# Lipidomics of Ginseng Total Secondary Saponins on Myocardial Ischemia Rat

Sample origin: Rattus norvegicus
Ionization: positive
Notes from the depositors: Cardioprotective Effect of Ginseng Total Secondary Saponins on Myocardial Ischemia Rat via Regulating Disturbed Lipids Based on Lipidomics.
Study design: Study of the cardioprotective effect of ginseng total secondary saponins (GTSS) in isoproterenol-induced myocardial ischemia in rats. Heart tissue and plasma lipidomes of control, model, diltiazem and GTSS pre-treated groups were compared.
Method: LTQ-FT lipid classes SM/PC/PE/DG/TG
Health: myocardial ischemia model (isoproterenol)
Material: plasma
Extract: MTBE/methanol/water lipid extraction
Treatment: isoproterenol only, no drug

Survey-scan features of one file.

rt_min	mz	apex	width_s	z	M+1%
12.70	809.653	4.0e4	6	-	-
12.74	768.553	6.9e4	5	-	-
12.76	836.616	1.9e5	5	-	-
12.76	748.585	4.0e4	3	-	-
12.77	812.616	8.9e5	6	1	52
12.77	824.616	1.6e5	5	1	57
12.77	718.574	5.0e4	4	-	-
12.77	822.637	4.0e4	6	-	-
12.77	634.540	3.4e4	7	-	-
12.79	720.590	1.4e5	5	1	38
12.79	774.600	8.6e4	6	-	-
12.79	744.553	7.7e4	5	-	-
12.79	794.605	6.8e4	4	-	-
12.80	758.569	4.3e4	9	-	-
12.80	684.556	2.6e4	5	-	-
12.82	746.605	2.1e5	6	1	48
12.83	796.621	1.2e5	5	1	47
12.83	744.590	2.5e4	4	-	-
12.83	822.598	2.2e4	5	-	-
12.85	838.632	4.7e5	4	1	52
12.85	800.616	2.9e5	6	1	46
12.87	809.622	2.4e4	15	-	-
12.87	782.569	2.2e4	8	-	-
12.87	759.573	2.2e4	15	-	-
12.88	772.621	3.5e4	5	-	-
12.90	752.559	7.4e4	5	-	-
12.91	762.600	1.1e6	5	1	52
12.91	784.581	5.3e4	5	1	45
12.96	788.616	2.0e6	5	1	44
12.96	759.638	1.7e5	5	1	46
12.96	864.650	2.8e4	5	-	-
12.97	785.653	4.2e5	7	1	46
12.97	814.631	3.0e5	8	1	52
12.99	811.668	1.4e6	5	1	45
12.99	405.834	3.5e4	5	-	-
13.00	833.651	6.7e4	5	1	55
13.00	812.600	1.7e4	6	-	-
13.02	840.647	6.0e4	5	1	57
13.02	824.652	2.3e4	7	-	-
13.03	636.556	5.0e4	9	1	35
13.06	776.616	3.4e4	5	-	-
13.08	866.664	2.7e4	4	-	-
13.08	782.568	2.4e4	11	-	-
13.11	638.572	8.8e4	4	1	44
13.11	802.632	3.6e4	5	-	-
13.11	813.686	2.1e4	4	-	-
13.11	831.694	1.9e4	6	-	-
13.12	773.653	6.4e4	6	1	44
13.12	780.590	4.6e4	10	-	-
13.12	815.581	1.3e4	4	-	-
13.15	732.494	1.1e5	7	-	-
13.15	721.506	4.5e4	6	-	-
13.15	708.511	3.7e4	6	-	-
13.15	736.543	3.3e4	7	-	-
13.17	680.480	5.5e5	6	1	45
13.17	663.453	4.5e5	6	1	44
13.17	799.669	2.5e5	8	1	50
13.17	723.511	8.7e4	5	1	49
13.17	764.574	5.5e4	7	-	-
13.20	731.491	2.5e5	7	-	-
13.20	874.564	4.8e4	6	-	-
13.22	701.493	3.5e4	14	-	-
13.22	814.578	3.4e4	5	-	-
13.22	733.498	3.1e4	7	-	-
13.23	790.632	2.6e5	5	1	45
13.23	816.647	8.9e4	5	1	50
13.23	812.614	1.7e4	4	-	-
13.26	892.679	3.2e4	5	-	-
13.29	835.666	1.4e5	9	1	57
13.31	813.683	4.8e6	5	1	48
13.31	787.669	1.1e6	5	1	44
13.31	868.679	4.8e4	5	-	-
13.31	406.847	2.5e4	5	-	-
13.32	406.842	1.4e5	7	2	37
13.32	842.663	5.9e4	5	-	-
13.32	809.650	4.5e4	6	-	-
13.32	782.570	1.7e4	13	-	-
13.32	814.756	1.7e4	4	-	-
13.34	839.700	3.6e4	5	-	-
13.38	759.572	2.5e4	20	-	-
13.40	809.622	2.4e4	37	1	75
13.40	815.581	1.2e4	6	-	-
13.41	815.703	5.2e4	5	1	51
13.46	793.599	4.4e4	36	1	23
13.47	801.684	1.4e6	6	1	50
13.47	827.699	1.3e5	6	1	48
13.47	823.666	9.1e4	6	1	60
13.47	400.842	3.5e4	6	2	50
13.47	856.679	2.7e4	6	-	-
13.47	802.656	1.7e4	6	-	-
13.49	839.639	2.2e4	3	-	-
13.50	801.633	1.4e4	6	-	-
13.50	801.600	8.0e3	4	-	-
13.54	641.490	2.0e4	5	-	-
13.54	830.708	1.8e4	6	-	-
13.54	594.545	1.1e4	5	-	-
13.55	620.561	6.8e4	6	1	44
13.55	814.577	3.7e4	7	-	-
13.55	798.682	2.6e4	5	-	-
13.57	701.493	4.9e4	7	1	39
13.57	894.694	2.5e4	5	1	50
13.61	777.417	3.4e4	7	-	-
13.63	870.694	5.8e4	5	1	48
13.64	837.682	1.9e5	8	1	47
13.64	841.715	9.9e4	6	1	59
13.64	647.459	5.3e4	5	-	-
13.64	853.656	3.5e4	5	-	-
13.64	834.602	1.6e4	4	-	-
13.66	815.698	3.7e6	6	1	44
13.66	407.850	1.0e5	6	2	40
13.69	815.610	1.9e4	5	-	-
13.70	648.629	5.9e4	6	1	52
13.72	622.613	2.9e4	4	-	-
13.73	812.697	5.2e4	6	1	55
13.77	792.596	9.7e4	39	-	-
13.78	696.538	1.7e4	14	-	-
13.78	794.602	1.3e4	8	-	-
13.78	759.573	1.2e4	6	-	-
13.80	818.718	1.7e4	4	-	-
13.80	999.290	1.0e4	6	-	-
13.81	817.719	1.6e4	6	-	-
13.83	829.716	3.9e5	6	1	55
13.83	680.515	7.6e4	14	1	19
13.83	851.698	3.4e4	6	1	50
13.83	627.532	3.1e4	6	1	64
13.83	596.562	2.1e4	4	-	-
13.83	566.428	2.0e4	7	-	-
13.84	622.577	2.0e5	6	1	41
13.84	643.506	4.7e4	5	1	34
13.84	668.655	4.5e4	6	1	41
13.87	814.689	6.7e3	7	-	-
13.89	636.629	7.9e4	6	1	42
13.89	618.618	3.0e4	5	-	-
13.90	932.731	1.2e4	7	-	-
13.92	990.755	1.7e4	4	1	68
13.95	940.739	4.8e4	6	1	56
13.97	787.603	9.3e3	15	-	-
13.98	958.750	3.2e4	6	1	51
14.00	1016.771	3.7e4	5	1	58
14.00	682.670	1.3e4	7	-	-
14.03	971.711	1.5e4	5	-	-
14.04	966.755	2.0e5	6	1	64
14.06	843.731	5.7e4	6	1	51
14.06	676.659	1.1e4	5	-	-
14.06	567.432	7.0e3	13	-	-
14.08	650.644	3.1e5	6	1	44
14.08	812.655	1.1e5	6	1	59
14.08	632.634	1.1e5	6	1	41
14.08	672.627	4.4e4	6	1	45
14.11	815.701	1.3e4	6	-	-
14.12	992.771	4.8e5	6	1	69
14.12	997.727	2.8e4	6	1	67
14.12	1013.700	2.5e4	6	1	85
14.14	916.740	4.3e4	9	1	58
14.15	914.781	1.9e4	6	-	-
14.18	934.750	4.2e4	7	1	55
14.23	942.755	4.3e5	7	1	58
14.23	664.660	6.0e4	7	1	57
14.23	963.684	3.3e4	4	1	65
14.23	947.710	3.1e4	6	1	70
14.23	782.569	1.0e4	7	-	-
14.25	646.650	2.1e4	6	-	-
14.26	787.605	9.5e3	6	-	-
14.28	994.787	8.2e4	6	-	-
14.29	960.766	1.4e4	7	-	-
14.32	968.770	9.1e5	7	1	70
14.32	989.699	5.1e4	7	1	59
14.32	1019.783	3.4e4	7	1	74
14.32	910.750	3.2e4	8	1	61
14.32	484.385	1.8e4	5	-	-
14.34	973.726	6.3e4	7	1	59
14.35	968.832	9.6e3	7	-	-
14.37	964.900	4.9e4	7	1	56
14.37	968.739	1.4e4	6	-	-
14.38	533.527	2.6e4	5	-	-
14.38	893.743	2.5e4	12	-	-
14.40	923.710	2.3e4	9	-	-
14.43	1020.804	1.1e4	8	-	-
14.45	892.739	4.3e4	10	-	-
14.45	999.742	2.3e4	7	-	-
14.46	994.786	3.8e5	6	1	73
14.46	918.755	2.6e5	14	1	58
14.46	890.781	4.0e4	5	-	-
14.48	916.796	2.5e4	6	1	79
14.55	944.770	1.0e6	10	1	66
14.55	949.726	6.0e4	9	1	72
14.55	965.700	4.9e4	7	1	55
14.55	688.602	3.0e4	6	-	-
14.55	936.765	2.2e4	4	-	-
14.55	588.409	2.2e4	15	-	-
14.57	810.601	1.7e4	16	-	-
14.58	472.886	1.7e4	5	-	-
14.60	996.803	1.5e5	7	1	68
14.63	714.618	3.1e5	6	1	52
14.63	868.739	5.9e4	7	1	65
14.63	906.755	2.6e4	5	-	-
14.63	758.570	1.7e4	14	-	-
14.67	886.750	4.2e4	7	1	69
14.67	975.742	3.9e4	7	-	-
14.67	696.537	1.8e4	14	-	-
14.69	970.786	5.8e5	8	1	73
14.69	912.765	5.5e4	7	-	-
14.69	991.716	2.7e4	6	-	-
14.72	970.741	1.8e4	7	1	81
14.74	913.769	2.7e4	7	-	-
14.74	899.711	2.4e4	5	-	-
14.75	894.755	3.8e5	7	1	66
14.77	915.685	2.3e4	6	-	-
14.81	996.802	1.0e5	6	-	-
14.83	925.726	1.0e5	15	1	68
14.83	941.699	6.3e4	13	1	79
14.83	998.812	2.3e4	6	-	-
14.84	920.770	2.4e6	8	1	66
14.84	921.706	2.0e4	6	-	-
14.86	460.385	5.1e4	9	2	62
14.87	972.803	1.5e5	8	1	61
14.89	946.786	6.3e5	11	1	66
14.89	920.699	2.7e4	12	-	-
14.92	896.770	6.2e5	6	1	59
14.92	870.755	4.1e5	11	1	57
14.92	844.739	9.2e4	7	-	-
14.99	690.595	2.7e4	8	-	-
15.04	690.617	1.6e6	9	1	47
15.04	815.581	5.9e4	16	-	-
15.08	858.755	1.3e5	5	1	73
15.10	972.802	1.8e5	6	1	57
15.10	888.765	4.3e4	6	-	-
15.11	901.726	8.4e4	8	1	62
15.13	896.770	2.0e6	7	1	64
15.13	947.781	1.4e5	7	1	69
15.13	917.700	4.7e4	6	-	-
15.17	974.800	6.5e4	9	-	-
15.17	793.599	5.0e4	11	-	-
15.17	944.720	3.6e4	8	-	-
15.17	923.748	2.9e4	9	-	-
15.19	679.511	2.3e5	26	-	-
15.19	702.497	8.8e4	21	-	-
15.19	704.634	8.4e4	6	1	54
15.19	943.715	3.4e4	7	-	-
15.19	921.774	2.3e4	5	-	-
15.22	922.871	1.3e4	6	-	-
15.26	927.742	8.5e4	13	1	59
15.26	461.393	4.6e4	5	-	-
15.28	922.786	1.8e6	14	1	59
15.28	666.618	5.6e5	8	-	-
15.28	948.802	3.9e5	10	1	84
15.28	973.796	1.0e5	5	-	-
15.28	974.818	9.9e4	5	1	79
15.28	820.739	8.2e4	8	-	-
15.32	846.755	3.7e5	8	1	54
15.32	878.729	7.9e4	11	-	-
15.34	872.770	3.2e6	7	1	62
15.34	436.385	7.5e4	7	-	-
15.35	667.621	1.9e5	8	-	-
15.35	814.578	1.3e5	50	-	-
15.37	898.786	1.3e6	7	1	58
15.37	877.726	1.2e5	10	-	-
15.37	848.760	5.2e4	4	-	-
15.38	903.741	4.9e4	5	-	-
15.44	718.649	9.1e4	7	-	-
15.46	929.757	5.4e4	18	-	-
15.49	680.515	7.9e4	7	-	-
15.49	975.812	4.6e4	16	1	78
15.50	950.818	2.3e5	11	1	61
15.50	926.808	1.7e5	18	-	-
15.52	974.816	2.1e4	7	-	-
15.53	793.599	3.9e4	6	-	-
15.53	920.770	1.7e4	11	-	-
15.55	834.755	1.3e5	9	1	71
15.56	860.770	1.7e5	8	-	-
15.56	886.786	8.4e4	8	1	66
15.61	898.786	1.1e6	9	1	65
15.61	924.801	8.2e5	19	1	60
15.61	861.774	8.4e4	10	1	41
15.61	903.741	6.5e4	9	1	66
15.61	949.797	6.2e4	6	1	47
15.61	919.715	4.4e4	7	-	-
15.61	927.810	3.3e4	15	-	-
15.61	449.393	2.5e4	5	-	-
15.61	875.779	1.7e4	5	-	-
15.64	945.731	3.6e4	10	-	-
15.64	930.760	3.3e4	17	-	-
15.67	920.718	2.2e4	11	-	-
15.76	976.834	5.1e4	7	1	79
15.81	575.504	3.9e4	6	-	-
15.82	879.742	1.2e5	12	-	-
15.82	895.716	5.5e4	13	-	-
15.84	848.770	1.1e6	8	1	59
15.84	926.800	1.6e5	5	-	-
15.84	437.393	1.0e5	9	2	58
15.85	874.785	4.4e6	8	1	64
15.87	880.744	9.0e4	12	-	-
15.87	437.400	4.0e4	5	-	-
15.88	900.801	9.8e5	10	1	62
15.88	822.755	5.9e4	11	-	-
15.88	874.825	3.5e4	6	-	-
15.93	668.634	9.5e4	5	-	-
15.93	903.813	4.0e4	5	-	-
15.99	701.493	2.2e5	19	1	36
16.00	926.817	4.4e5	17	1	66
16.00	934.857	2.5e4	7	-	-
16.03	952.834	1.2e5	10	1	64
16.08	862.786	1.7e5	10	1	67
16.08	836.770	1.1e5	8	1	56
16.08	810.755	5.2e4	10	1	78
16.08	867.742	1.3e4	9	-	-
16.09	888.801	1.3e5	11	1	58
16.12	914.817	3.1e4	19	1	58
16.14	978.849	1.3e4	17	-	-
16.15	906.761	1.6e4	8	-	-
16.17	696.537	1.5e4	18	-	-
16.22	786.601	1.2e4	11	-	-
16.28	934.859	2.9e4	6	-	-
16.32	924.801	1.0e4	6	-	-
16.34	922.787	1.3e4	16	-	-
16.38	928.833	1.7e5	12	1	73
16.38	876.764	5.1e4	12	-	-
16.38	855.740	1.9e4	7	-	-
16.40	902.777	2.0e4	11	-	-
16.43	824.771	9.5e4	9	1	65
16.43	881.757	7.5e4	13	1	79
16.43	953.829	3.8e4	10	-	-
16.44	876.801	1.9e6	10	1	57
16.44	902.817	7.2e5	10	1	64
16.44	850.786	5.2e5	10	1	55
16.44	927.812	9.5e4	7	-	-
16.44	438.400	4.3e4	9	2	62
16.44	897.731	4.0e4	13	-	-
16.44	877.768	3.3e4	10	-	-
16.50	907.773	3.9e4	15	-	-
16.55	900.802	1.5e4	27	-	-
16.58	717.468	8.5e3	5	-	-
16.60	874.786	2.8e4	25	1	64
16.61	860.806	1.5e4	7	-	-
16.63	588.409	2.3e4	64	-	-
16.63	690.618	8.5e3	10	-	-
16.63	923.862	8.4e3	8	-	-
16.64	981.867	7.7e3	7	-	-
16.67	898.787	8.4e3	8	-	-
16.69	922.859	1.3e4	7	-	-
16.71	936.874	8.1e4	7	1	52
16.71	838.786	7.7e4	9	1	55
16.71	954.849	4.4e4	19	1	61
16.71	872.770	1.6e4	23	-	-
16.71	703.501	9.0e3	20	-	-
16.71	794.602	7.2e3	19	-	-
16.72	890.817	1.2e5	10	1	62
16.72	864.802	1.0e5	10	1	65
16.72	916.833	4.3e4	16	1	85
16.72	942.849	1.8e4	9	-	-
16.72	930.839	1.6e4	10	-	-
16.72	696.538	1.1e4	24	-	-
16.74	958.859	1.4e4	5	-	-
16.74	869.758	1.4e4	8	-	-
16.74	786.601	1.2e4	21	-	-
16.77	933.788	9.3e3	4	-	-
16.80	980.865	1.3e4	15	-	-
16.85	943.853	1.1e4	10	-	-
16.86	848.772	5.6e3	6	-	-
16.89	922.788	1.0e4	15	-	-
16.91	1079.947	1.2e4	8	-	-
16.92	912.875	1.1e4	7	-	-
17.02	936.874	3.9e4	10	1	66
17.02	632.634	1.8e4	10	-	-
17.02	935.803	1.5e4	7	1	65
17.03	925.762	2.0e4	11	-	-
17.06	982.880	1.8e4	10	1	91
17.08	878.817	3.8e5	10	1	63
17.08	904.833	3.6e5	11	1	59
17.08	930.849	1.6e5	12	1	65
17.08	852.801	1.4e5	10	1	61
17.08	956.865	5.1e4	12	1	54
17.08	909.789	2.8e4	11	-	-
17.08	566.428	1.9e4	19	-	-
17.08	899.747	1.6e4	11	-	-
17.08	926.765	1.2e4	9	-	-
17.08	452.417	8.1e3	7	-	-
17.12	883.773	3.3e4	11	1	55
17.12	910.792	2.0e4	6	-	-
17.12	877.806	1.0e4	11	-	-
17.14	857.758	1.1e4	7	-	-
17.14	900.751	1.1e4	6	-	-
17.16	703.501	8.5e3	7	-	-
17.25	872.770	8.3e3	37	-	-
17.28	836.806	1.0e4	5	-	-
17.28	902.818	5.8e3	8	-	-
17.31	862.822	2.0e4	8	-	-
17.31	888.837	1.2e4	9	-	-
17.31	920.770	1.0e4	9	-	-
17.34	950.890	1.1e4	6	1	62
17.36	893.836	3.0e4	13	1	40
17.36	681.518	1.0e4	14	-	-
17.39	803.543	7.9e3	29	-	-
17.39	810.625	6.2e3	19	-	-
17.41	413.266	7.5e3	28	-	-
17.42	918.849	5.6e4	12	1	59
17.42	892.833	5.2e4	13	-	-
17.42	866.818	3.8e4	10	1	67
17.42	944.864	3.5e4	13	1	67
17.44	970.880	2.2e4	8	1	67
